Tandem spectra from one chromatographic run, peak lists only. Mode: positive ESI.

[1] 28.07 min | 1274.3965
324.3615|2; 353.3958|2;
619.6923|2; 636.6996|50;
637.7025|100; 638.7062|50

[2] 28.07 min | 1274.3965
636.7629|48; 637.7589|100;
638.7327|48

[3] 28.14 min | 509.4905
109.1238|33; 111.1453|32;
123.1457|30; 127.0989|30;
137.0956|18; 139.0888|13;
141.1810|34; 151.0823|25;
153.0346|9; 155.0860|28;
165.1281|20; 169.1288|19;
183.1373|10; 211.1624|54;
225.2778|16; 243.2302|21;
249.2157|61; 267.2494|100;
283.2115|69; 441.3904|15;
491.4663|45; 495.2068|10

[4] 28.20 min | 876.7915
549.5237|5; 551.5892|4;
561.5545|5; 563.5875|21;
575.5861|20; 576.5922|20;
577.5862|100; 578.5856|19;
579.5742|27; 589.5587|49;
590.5234|4; 591.5504|57;
593.6831|2; 601.5299|6;
602.5887|22; 603.5765|44;
604.6252|5; 605.5905|24;
617.5416|14; 841.8120|5;
858.8529|11; 859.7952|49

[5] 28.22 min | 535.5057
121.1100|25; 123.1584|22;
135.0949|28; 137.1241|21;
149.1274|25; 155.0647|29;
163.1167|25; 177.2279|20;
191.1619|15; 219.0872|28;
237.2537|24; 261.2779|52;
263.2672|22; 267.2693|20;
279.2007|77; 281.1276|91;
293.2816|31; 295.2938|23;
297.3152|20; 299.2649|18;
467.3181|100; 517.4178|79

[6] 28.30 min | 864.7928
549.5632|7; 550.5660|3;
551.6287|7; 562.7510|3;
563.5604|62; 564.5684|10;
565.5577|27; 566.6470|5;
567.6036|4; 576.5668|5;
577.5734|100; 578.5842|11;
579.5698|42; 590.6108|6;
591.5594|25; 592.5714|4;
593.5806|32; 604.6666|3;
605.5563|13; 607.5942|3;
846.8654|8; 847.8223|13

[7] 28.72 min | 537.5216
123.1082|54; 125.1531|31;
136.9835|21; 139.1437|26;
151.1266|31; 155.0770|30;
165.2083|31; 169.0726|20;
211.2181|55; 225.2143|23;
249.2447|23; 263.2852|25;
267.2885|86; 281.3219|61;
282.3171|29; 283.2698|21;
311.2776|100; 469.4801|18;
519.3704|77; 520.2318|33;
521.0409|32; 528.2616|26

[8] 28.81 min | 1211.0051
584.6992|4; 614.4163|5;
685.5312|5; 747.5195|6;
782.3797|6; 817.0474|7;
824.1318|5; 944.7768|6;
1033.0602|4; 1122.9277|5;
1141.9854|6; 1148.2589|6;
1151.0527|10; 1153.0441|5;
1164.9037|6; 1167.0996|12;
1174.8215|8; 1176.0604|6;
1183.2257|8; 1193.0126|100;
1193.9470|26; 1203.6899|6

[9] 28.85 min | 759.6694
665.6314|31; 683.6252|45;
701.6182|100; 702.2612|3;
741.8058|6

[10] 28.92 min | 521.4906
109.1367|12; 111.1192|12;
121.1567|17; 123.0791|18;
135.1409|17; 137.0356|16;
141.1776|11; 149.1031|12;
163.0896|14; 211.2044|15;
225.0950|24; 237.1147|13;
239.1898|11; 261.2060|45;
265.1536|26; 267.2066|18;
279.1975|100; 283.2416|16;
293.1723|24; 295.1842|41;
503.4284|37; 504.3518|13

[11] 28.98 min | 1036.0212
471.5660|3; 475.5267|13;
489.5587|12; 493.5416|9;
507.5008|8; 511.5671|18;
525.5065|19; 529.6019|6;
543.5637|7; 563.6599|4;
567.6664|9; 581.6100|9;
585.6030|11; 599.6592|12;
603.7431|4; 617.5352|9;
944.1310|15; 962.0135|47;
980.0510|4; 1000.1841|5;
1017.4490|8; 1018.1237|100

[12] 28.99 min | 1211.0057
505.2980|9; 549.6249|6;
633.5972|7; 646.3556|8;
779.8379|6; 782.8904|14;
869.4565|7; 871.2213|7;
905.0552|15; 956.9689|6;
1095.7640|7; 1101.0168|6;
1150.0039|6; 1168.2178|5;
1175.1331|10; 1176.0621|9;
1178.0957|7; 1179.8119|8;
1183.8861|6; 1193.0103|100;
1194.0247|24; 1202.2172|11

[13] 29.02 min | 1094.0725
463.6804|3; 680.4921|4;
746.5901|5; 823.7659|4;
837.8962|3; 936.1595|3;
949.8605|3; 969.9506|3;
990.2257|3; 993.8387|4;
1010.0012|4; 1017.8597|5;
1034.2296|3; 1035.8490|3;
1045.8774|5; 1052.0443|4;
1055.1793|3; 1058.0680|12;
1058.9896|4; 1061.8478|4;
1075.9730|100; 1077.0162|8

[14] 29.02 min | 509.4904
109.0928|8; 111.1201|11;
123.1130|11; 125.0887|9;
127.1274|12; 141.1259|13;
151.1382|5; 155.1629|5;
165.1432|5; 169.1768|6;
211.0765|11; 225.1318|8;
243.2496|8; 249.2996|10;
267.2448|16; 281.2594|6;
283.1985|100; 425.3234|5;
441.2737|7; 473.2713|5;
491.4016|30; 492.4503|6

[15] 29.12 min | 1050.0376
449.4500|3; 471.5211|4;
487.5446|4; 503.6056|3;
505.5627|3; 507.5647|15;
521.5480|3; 525.5246|27;
539.6283|4; 543.5387|9;
563.6028|4; 581.5908|12;
599.5510|16; 613.6491|3;
617.5556|6; 958.0222|13;
974.0748|3; 976.0007|41;
994.1611|4; 1013.9468|4;
1032.0110|100; 1032.9719|5

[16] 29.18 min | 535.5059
123.1153|12; 135.0359|10;
137.1130|15; 149.0324|13;
151.0744|9; 163.1240|13;
225.1458|16; 239.1158|17;
247.2080|13; 251.1661|10;
261.1832|16; 265.1424|37;
275.2191|11; 279.1974|53;
293.2653|39; 296.3372|13;
297.2849|20; 309.2849|10;
467.2780|100; 517.4844|42;
519.1950|10; 535.5089|69

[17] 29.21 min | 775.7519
313.2737|3; 407.3720|12;
519.5369|5; 521.7422|3;
533.5510|12; 535.5079|100;
536.1663|2; 547.5406|26;
549.5839|3; 561.6686|3;
681.6464|2; 699.7752|3;
717.6708|7; 757.6446|12

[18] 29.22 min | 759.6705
665.6214|32; 683.6579|43;
701.6280|100; 741.7614|4

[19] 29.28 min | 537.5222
99.1298|17; 123.1308|30;
125.1183|25; 137.0610|22;
141.0710|36; 155.1845|23;
165.1372|15; 183.0949|25;
211.1185|47; 249.2897|39;
251.2843|16; 253.2639|18;
267.1571|88; 271.2840|15;
281.2928|19; 297.2289|17;
311.2262|100; 468.3560|17;
469.3583|41; 504.0907|16;
519.4150|82; 520.1110|33

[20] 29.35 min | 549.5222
123.1290|11; 135.1465|14;
137.1254|10; 149.1691|5;
177.0937|10; 179.1793|5;
237.2112|7; 261.2100|19;
275.2510|6; 279.1916|46;
293.2969|7; 311.3299|16;
321.2535|5; 341.2352|11;
357.2552|6; 413.3497|10;
425.2831|11; 479.3137|5;
481.2756|100; 530.3406|6;
531.4177|24; 532.5308|11

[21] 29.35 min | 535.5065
121.1349|8; 135.1039|7;
225.2249|12; 239.2214|8;
251.2076|10; 261.2955|18;
265.2394|10; 279.2164|34;
293.2879|11; 296.3604|9;
297.2197|8; 309.3097|11;
339.1638|7; 341.2501|8;
343.0934|9; 399.2856|15;
411.2732|8; 467.2895|100;
517.4128|33; 518.3449|10;
519.1511|8; 535.5130|54

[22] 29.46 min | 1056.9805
469.4990|4; 549.4912|3;
628.7028|3; 672.6443|4;
788.8553|3; 805.3059|6;
915.9845|4; 965.6340|4;
987.0812|4; 997.0946|4;
1002.8728|4; 1005.1792|3;
1012.8751|4; 1021.1661|9;
1022.0608|9; 1025.3721|4;
1026.4265|4; 1028.4756|3;
1038.4780|5; 1039.1162|100;
1040.0013|29; 1048.3373|4

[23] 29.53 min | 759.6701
665.6141|29; 683.6285|43;
701.6094|100; 702.3798|4;
741.7547|4

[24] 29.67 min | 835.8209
92.9326|36; 95.0850|100;
112.9283|41; 119.9440|41;
132.1467|44; 205.1986|50;
208.8729|44; 273.2275|42;
374.2502|44; 392.7438|51;
411.2040|45; 433.7515|44;
442.0081|47; 494.7027|48;
588.9865|52; 745.2734|42;
811.5209|48; 827.1464|59

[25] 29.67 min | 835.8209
411.4252|2; 549.5350|2;
550.5891|1; 557.5845|2;
561.6046|1; 564.5801|1;
569.1169|1; 579.7061|2;
647.9454|1; 777.5744|2;
779.4847|2; 785.8740|2;
791.6955|2; 793.6191|1;
799.6971|3; 806.6591|2;
807.8468|3; 817.6869|32;
818.7565|14; 819.9736|2;
826.7149|2; 835.8311|100

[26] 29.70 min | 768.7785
153.8081|31; 190.2138|29;
243.1106|29; 290.2809|35;
375.4179|28; 386.4678|34;
490.4941|35; 637.7054|100

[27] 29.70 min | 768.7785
500.5608|2; 514.7021|4;
523.5175|6; 526.3495|3;
528.6169|3; 540.6234|4;
637.8494|10; 651.8376|3;
709.7056|2; 710.7430|6;
712.6618|2; 733.2947|5;
738.7440|2; 740.8491|3;
750.0749|8; 751.1915|68;
751.8398|100; 752.7759|4

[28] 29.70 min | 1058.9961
229.1232|4; 409.4649|5;
591.8622|4; 657.5963|4;
661.7595|7; 723.3782|6;
775.1122|6; 799.6988|5;
802.9163|5; 837.7035|4;
879.3036|6; 950.8444|5;
1017.2451|11; 1021.0404|5;
1022.1896|10; 1023.1735|7;
1023.9791|6; 1027.1289|4;
1031.0907|7; 1040.9792|100;
1041.8992|77; 1042.5975|8

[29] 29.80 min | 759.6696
665.6007|30; 683.6141|43;
701.6081|100; 741.6726|3

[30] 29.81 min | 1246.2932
557.5684|3; 595.7890|2;
615.6497|8; 633.7821|5;
651.7372|12; 669.6254|100;
670.5966|4; 1154.2632|3;
1210.1379|6; 1228.2856|83

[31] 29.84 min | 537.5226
125.1285|13; 127.1488|17;
141.0098|15; 151.0935|22;
155.2051|29; 211.1754|24;
225.2801|14; 239.2715|15;
249.2649|20; 253.2473|12;
267.2367|41; 271.2610|19;
281.2291|18; 297.3590|20;
311.3395|100; 468.5013|12;
469.3883|37; 504.2662|14;
518.1919|12; 519.3301|91;
520.3123|57; 521.2416|17

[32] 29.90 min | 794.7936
104.9407|2; 118.9319|1;
238.9662|1; 260.7350|1;
437.7117|1; 446.8466|1;
512.2024|1; 519.8439|1;
523.2366|1; 533.6151|1;
533.9821|2; 536.6015|2;
623.3840|1; 623.5518|1;
674.1831|2; 794.8039|100

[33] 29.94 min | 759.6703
665.6259|30; 683.5917|44;
701.6227|100; 702.3650|4;
741.7379|3

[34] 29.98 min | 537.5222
123.0039|20; 127.1045|16;
137.1349|14; 141.1601|28;
151.1195|20; 155.0650|25;
183.1479|17; 211.2007|32;
235.2327|14; 249.1942|41;
253.1353|15; 267.2792|55;
271.1892|32; 281.1499|18;
298.3057|19; 311.3036|100;
469.3107|26; 477.5205|23;
515.2263|14; 519.3176|82;
520.2081|64; 521.1413|15

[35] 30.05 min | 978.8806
282.2372|10; 631.5752|2;
657.6707|3; 679.5934|100;
693.5933|10; 960.2384|3;
961.0966|10; 961.8978|14

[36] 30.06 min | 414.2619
97.0529|3; 109.0557|3;
201.0828|3; 216.0064|17;
227.1794|2; 235.2458|2;
241.2173|3; 255.1986|3;
256.2102|3; 271.1174|3;
297.3455|2; 301.2104|2;
354.3430|2; 358.2042|2;
395.3900|39; 396.3070|100;
397.2715|58

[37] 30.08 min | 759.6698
665.6008|30; 683.6146|44;
701.6016|100; 702.3403|4;
741.6128|3

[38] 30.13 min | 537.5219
123.1322|11; 127.1422|11;
137.1108|25; 141.0473|12;
155.1759|14; 249.2609|22;
253.2264|10; 267.1966|30;
271.2297|15; 273.1194|13;
281.1305|20; 283.2219|8;
311.2219|50; 413.3393|9;
468.3996|13; 469.4060|36;
504.1859|13; 519.3785|100;
520.2484|58; 521.1923|31;
528.1611|20; 529.0910|9

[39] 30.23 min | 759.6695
665.5844|32; 683.6337|44;
701.6146|100; 702.3315|3;
741.5790|3

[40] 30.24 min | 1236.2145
551.5953|3; 553.5621|12;
555.6483|5; 569.6443|3;
571.6107|6; 591.5281|3;
609.6518|9; 611.7083|3;
627.6553|28; 629.7405|8;
645.5786|12; 647.7078|2;
662.2574|2; 663.6308|100;
664.2604|3; 665.6122|30;
1144.1263|2; 1162.3342|2;
1200.1567|7; 1218.1989|85;
1218.9702|3

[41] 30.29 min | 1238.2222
553.6249|5; 554.6484|7;
555.6116|5; 556.6372|4;
609.6592|3; 610.6533|4;
627.6586|8; 628.6587|12;
629.5877|9; 630.6038|4;
631.6920|3; 645.6999|3;
646.6624|7; 647.7124|4;
663.6415|25; 664.6599|47;
665.6783|43; 666.6548|13;
667.7393|8; 1202.1284|12;
1220.2089|100; 1221.1534|5

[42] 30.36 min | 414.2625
109.0803|3; 215.2618|3;
216.0347|17; 217.0902|5;
241.1670|3; 255.2159|4;
273.1567|2; 283.2592|2;
287.3192|2; 297.2923|2;
343.3672|2; 357.3250|2;
395.3331|44; 396.2244|100;
397.2984|51

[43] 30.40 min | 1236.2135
551.6343|5; 553.5865|11;
555.6840|3; 569.6689|2;
571.7621|4; 609.7166|6;
611.7422|3; 627.6094|19;
629.7056|9; 645.6668|8;
647.8231|3; 662.3212|3;
663.6390|95; 665.6370|22;
957.7243|4; 1200.2318|10;
1218.1619|100; 1219.0829|5

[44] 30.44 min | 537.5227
123.1018|22; 125.0753|15;
127.0244|15; 137.0515|16;
141.0314|18; 155.1186|24;
179.1411|14; 183.1136|12;
211.1105|44; 249.2009|25;
253.1135|11; 267.1812|64;
271.2251|14; 281.1774|12;
311.2396|69; 468.4763|15;
469.3961|32; 477.3053|11;
518.2476|11; 519.3350|100;
520.2458|59; 528.3937|21

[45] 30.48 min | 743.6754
666.7277|4; 667.6710|67;
674.4319|7; 675.4397|3;
685.6282|100; 686.6171|3;
724.8421|4; 725.7349|16;
726.6635|3

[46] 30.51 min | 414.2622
97.1224|4; 215.9771|20;
217.1008|3; 255.2400|3;
269.2186|2; 273.2472|2;
283.1575|3; 287.1024|2;
297.2449|2; 357.0683|2;
395.3369|33; 396.2687|100;
397.2261|56

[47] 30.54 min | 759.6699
665.0557|2; 665.6912|29;
683.6404|44; 701.6204|100;
702.3372|4; 741.5505|3

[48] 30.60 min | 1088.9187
510.4371|4; 528.5048|15;
546.5212|64; 602.5504|3;
1034.9198|6; 1052.9537|23;
1070.9438|100; 1071.8583|2

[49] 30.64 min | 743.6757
667.6382|79; 674.3394|8;
675.3227|3; 684.7477|7;
685.6578|100; 686.4730|2;
724.8785|5; 725.7127|13;
726.6019|5

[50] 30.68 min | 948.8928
535.5906|8; 549.5258|8;
563.5433|57; 565.5807|9;
577.5485|33; 579.5872|13;
591.5757|53; 605.5891|18;
619.6310|30; 621.6583|16;
633.6490|29; 635.6091|27;
647.6611|21; 649.6318|100;
661.6613|86; 663.6409|31;
675.6654|40; 677.6750|36;
689.7330|39; 930.9182|18;
931.8553|26; 948.8992|69

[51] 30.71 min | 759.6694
665.6356|30; 683.6682|40;
701.6225|100

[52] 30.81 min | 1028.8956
475.4266|3; 500.4448|5;
528.4774|2; 542.4456|6;
818.7723|2; 974.9354|9;
992.9168|29; 1010.9268|100;
1011.8577|3

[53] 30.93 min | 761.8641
760.5226|1; 760.6383|1;
760.8616|100; 761.1288|1;
761.1935|1; 761.2576|1;
761.3182|1; 761.3844|1;
761.4495|1; 761.5091|1;
761.6525|1; 761.8643|63

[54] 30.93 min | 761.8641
667.8767|46; 685.8270|46;
703.8250|100

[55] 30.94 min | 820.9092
563.7468|26; 564.7416|18;
802.1400|81; 803.0756|100;
804.1024|23

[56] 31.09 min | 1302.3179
557.6376|4; 597.6895|4;
613.6097|6; 615.7545|13;
631.7462|4; 651.6577|22;
669.6798|14; 689.7587|5;
707.8696|14; 725.7498|27;
743.6904|30; 855.8728|4;
856.8699|4; 857.8173|6;
1210.2157|10; 1226.1185|4;
1228.3455|43; 1246.1639|6;
1248.3147|4; 1266.3389|10;
1283.8146|18; 1284.4215|100

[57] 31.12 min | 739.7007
608.7547|3; 663.7477|4;
681.7120|100; 682.5035|3;
721.6726|2

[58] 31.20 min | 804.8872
272.2943|2; 282.3148|3;
296.3304|8; 300.3253|36;
301.3285|1; 328.3567|2;
356.3874|1; 786.8777|4;
804.8876|100

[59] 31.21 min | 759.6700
95.9428|4; 97.0999|3;
102.1266|4; 106.9942|4;
153.8312|3; 162.0813|4;
184.0729|5; 186.2013|3;
278.0528|3; 355.2971|6;
359.3748|4; 384.3250|100;
401.3515|78; 435.2919|4;
487.8379|3; 567.2856|3;
572.6767|3; 634.0195|4;
636.2786|3; 665.5942|20;
759.6619|19

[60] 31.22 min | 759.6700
665.0776|2; 665.6882|27;
683.6348|41; 701.6490|100

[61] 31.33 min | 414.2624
109.0622|5; 200.1644|3;
216.0399|20; 217.0407|4;
231.1432|2; 241.1900|2;
255.2097|3; 256.2803|3;
259.1930|3; 269.2427|2;
273.2032|2; 283.2250|3;
287.2743|2; 311.3382|2;
395.3286|41; 396.2667|100;
397.2497|65

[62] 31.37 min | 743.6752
667.6847|71; 674.3442|13;
675.3803|4; 685.0718|9;
685.6989|100; 686.3260|4;
724.8658|3; 725.6366|13;
726.4955|6

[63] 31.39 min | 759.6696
184.0729|4; 308.0396|4;
309.9271|3; 355.2958|6;
384.3251|100; 392.1814|4;
400.9254|4; 401.3510|72;
523.0149|4; 545.7233|3;
553.6519|3; 665.5959|27;
666.3902|3; 672.3789|3;
703.1945|4

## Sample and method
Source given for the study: soil microbial community
Instrument: LTQ Orbitrap Velos Pro
Study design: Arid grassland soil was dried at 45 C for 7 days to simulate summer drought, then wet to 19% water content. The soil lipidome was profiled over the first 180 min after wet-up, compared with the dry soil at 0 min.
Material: arid grassland soil
Method: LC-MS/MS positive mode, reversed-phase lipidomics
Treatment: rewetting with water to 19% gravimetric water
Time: 10 min after wet-up
Data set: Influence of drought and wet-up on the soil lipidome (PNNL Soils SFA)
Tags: soil lipidomics, drought, wet-up
